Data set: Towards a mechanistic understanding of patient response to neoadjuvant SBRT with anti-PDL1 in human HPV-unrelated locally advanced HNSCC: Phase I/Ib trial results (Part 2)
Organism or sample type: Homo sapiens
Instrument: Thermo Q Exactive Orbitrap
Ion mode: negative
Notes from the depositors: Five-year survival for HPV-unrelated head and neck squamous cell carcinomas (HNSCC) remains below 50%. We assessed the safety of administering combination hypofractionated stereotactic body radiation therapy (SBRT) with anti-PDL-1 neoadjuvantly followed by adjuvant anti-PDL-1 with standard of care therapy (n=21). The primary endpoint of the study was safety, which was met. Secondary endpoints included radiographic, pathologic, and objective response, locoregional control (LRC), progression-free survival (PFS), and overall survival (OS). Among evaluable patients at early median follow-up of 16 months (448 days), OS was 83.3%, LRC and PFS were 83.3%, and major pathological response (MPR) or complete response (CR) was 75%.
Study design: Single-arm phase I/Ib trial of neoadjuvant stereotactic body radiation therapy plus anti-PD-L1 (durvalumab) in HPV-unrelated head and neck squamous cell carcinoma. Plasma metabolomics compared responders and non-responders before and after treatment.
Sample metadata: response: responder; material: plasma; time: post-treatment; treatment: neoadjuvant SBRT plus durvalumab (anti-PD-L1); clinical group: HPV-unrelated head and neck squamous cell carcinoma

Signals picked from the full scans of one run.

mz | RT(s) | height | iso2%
141.029 | 196 | 4.3e4 | -
104.000 | 196 | 4.3e4 | -
188.033 | 196 | 4.1e4 | -
96.031 | 196 | 3.8e4 | -
253.048 | 196 | 3.8e4 | -
265.096 | 196 | 3.8e4 | -
276.100 | 196 | 3.8e4 | -
136.038 | 196 | 3.8e4 | -
179.023 | 196 | 3.7e4 | -
200.045 | 196 | 3.5e4 | -
81.008 | 196 | 3.5e4 | -
247.073 | 196 | 3.4e4 | -
214.092 | 196 | 3.2e4 | -
212.076 | 196 | 3.2e4 | -
164.009 | 196 | 3.1e4 | -
139.014 | 196 | 3.0e4 | -
149.054 | 196 | 3.0e4 | -
236.069 | 196 | 1.6e5 | -
132.006 | 196 | 1.6e5 | -
165.020 | 196 | 1.3e5 | -
208.062 | 196 | 1.3e5 | -
158.059 | 196 | 1.0e5 | -
183.050 | 196 | 8.1e4 | -
135.042 | 196 | 7.3e4 | -
226.073 | 196 | 7.2e4 | -
137.022 | 196 | 6.9e4 | -
176.045 | 196 | 6.8e4 | -
106.027 | 196 | 6.7e4 | -
159.049 | 196 | 6.3e4 | -
195.030 | 196 | 5.4e4 | -
228.063 | 196 | 5.2e4 | -
198.029 | 196 | 5.0e4 | -
91.005 | 196 | 4.8e4 | -
143.048 | 196 | 4.7e4 | -
136.033 | 196 | 4.5e4 | -
181.039 | 196 | 4.5e4 | -
117.032 | 196 | 4.0e4 | -
126.008 | 196 | 3.6e4 | -
211.049 | 196 | 3.3e4 | -
129.045 | 196 | 3.2e4 | -
